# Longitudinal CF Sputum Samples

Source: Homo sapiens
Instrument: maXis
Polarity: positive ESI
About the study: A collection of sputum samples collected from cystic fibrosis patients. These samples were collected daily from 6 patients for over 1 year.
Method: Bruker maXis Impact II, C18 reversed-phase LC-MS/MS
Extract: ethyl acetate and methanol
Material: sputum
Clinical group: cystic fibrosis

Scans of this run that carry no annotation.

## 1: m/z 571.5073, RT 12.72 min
m/z:
121.0600 123.0384 137.0556 179.0669 181.0834 193.0811 195.0941 197.0800 209.0798 221.1157 223.0943 237.1085 251.1280 255.1231 267.1195 281.1356 295.1530 309.1679 323.1483 325.1617 569.4920 571.5060
Height:
6 24 13 5 13 9 10 10 6 7 6 7 6 8 6 6 6 5 7 7 14 100

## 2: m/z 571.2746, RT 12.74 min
m/z:
121.0603 123.0395 124.0418 137.0566 181.0827 193.0815 195.0984 197.0800 207.1004 209.0790 211.0938 237.1098 251.1263 253.1438 255.1199 267.1192 311.1484 313.1618 325.1647 329.1584 351.1803 569.4909
Height:
19 100 16 46 46 27 26 41 16 37 25 24 32 22 28 24 18 33 19 29 16 32

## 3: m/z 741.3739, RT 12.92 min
m/z:
123.0400 137.0572 163.0717 179.0667 181.0816 184.0727 193.0840 195.0991 197.0797 209.0797 221.1146 237.1088 255.1200 267.1237 295.1604 309.1308 323.1474 385.1850 395.2056 425.2129 439.2272 605.5491
Height:
37 9 11 13 12 100 9 9 12 21 12 9 14 10 8 9 9 14 8 8 8 11

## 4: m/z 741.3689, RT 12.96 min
m/z:
123.0397 137.0557 163.0691 181.0817 184.0727 193.0859 195.0972 197.0788 209.0802 211.0910 223.0934 237.1111 253.1045 255.1180 267.1239 307.1514 311.1485 323.1429 329.1600 353.1650 367.1699 605.5508
Height:
30 20 9 17 100 21 15 16 20 14 16 16 15 12 14 9 13 12 10 9 11 14

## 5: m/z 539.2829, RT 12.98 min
m/z:
121.0598 123.0381 179.1051 181.0820 193.0842 195.1003 209.0793 223.0950 237.1093 251.1295 252.2692 255.1199 264.2701 265.2712 267.1247 279.1230 281.1012 282.2796 293.1336 295.1499 349.2025 537.2671
Height:
8 36 7 9 10 6 10 7 9 10 13 6 100 17 12 8 9 22 10 6 7 8

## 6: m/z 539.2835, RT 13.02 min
m/z:
121.0617 123.0391 137.0534 163.0737 181.0821 183.0636 193.0826 209.0811 221.1138 237.1047 239.0874 251.1239 252.2740 264.2696 265.2735 267.1200 269.1354 279.1170 282.2802 293.1747 295.1548 307.1559
Height:
7 38 9 10 15 7 11 9 12 8 7 7 9 100 16 8 8 7 18 7 12 8

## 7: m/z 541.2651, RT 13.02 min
m/z:
121.0603 123.0398 177.0882 181.0838 193.0805 195.0996 197.0800 205.0842 209.0771 221.1154 223.0968 235.1323 237.1109 252.2715 253.1056 255.1200 264.2716 265.2711 282.2836 295.1522 539.2858 541.2710
Height:
15 47 15 15 15 20 13 12 18 17 17 16 22 25 14 12 100 14 16 32 16 13

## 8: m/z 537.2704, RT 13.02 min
m/z:
123.0386 137.0547 165.0514 179.1030 181.0835 193.0843 195.0964 197.0762 221.1167 237.1123 251.1252 255.1175 264.2704 265.2706 279.1190 282.2828 293.1681 295.1167 295.1536 297.1328 307.1596 349.2041
Height:
40 11 8 8 18 17 10 12 12 21 9 9 100 16 9 27 9 11 15 9 10 9

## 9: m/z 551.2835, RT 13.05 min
m/z:
97.0620 121.0616 123.0394 137.0562 153.0543 179.0693 193.0830 195.1010 197.0761 221.0784 223.0926 237.1046 267.1190 279.1237 283.1191 293.1425 297.1360 307.1534 309.1703 549.3438 549.3768 551.2754
Height:
38 40 100 80 34 40 67 39 81 34 54 36 42 41 38 71 38 45 36 35 45 43

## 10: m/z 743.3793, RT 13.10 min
m/z:
123.0400 137.0543 181.0838 184.0735 185.0747 193.0818 195.1008 197.0770 209.0787 223.0953 251.1231 253.1054 255.1213 267.1224 323.1480 329.1588 341.1602 381.1926 385.1837 387.2033 413.1840 741.6046
Height:
30 20 16 100 9 9 11 17 11 14 11 16 22 15 11 12 10 12 18 9 9 12

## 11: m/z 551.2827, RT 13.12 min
m/z:
123.0396 137.0541 165.0880 179.0694 179.0997 181.0802 193.0827 195.1019 197.0795 223.0978 237.1117 249.1106 251.1292 253.1451 265.1056 267.1211 279.1238 293.1370 307.1487 549.2643 549.3402 551.2842
Height:
100 31 35 27 26 24 67 30 29 44 76 25 58 23 41 34 52 45 26 24 25 48

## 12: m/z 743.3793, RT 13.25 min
m/z:
123.0387 137.0559 179.1037 181.0832 183.0624 184.0731 193.0828 197.0737 209.0789 223.0934 253.1060 255.1196 267.1236 311.1536 313.1672 329.1609 337.1645 341.1591 367.2005 383.1738 385.1839 605.5488
Height:
39 17 10 17 12 100 18 14 23 11 12 18 11 10 11 10 10 11 13 13 12 16
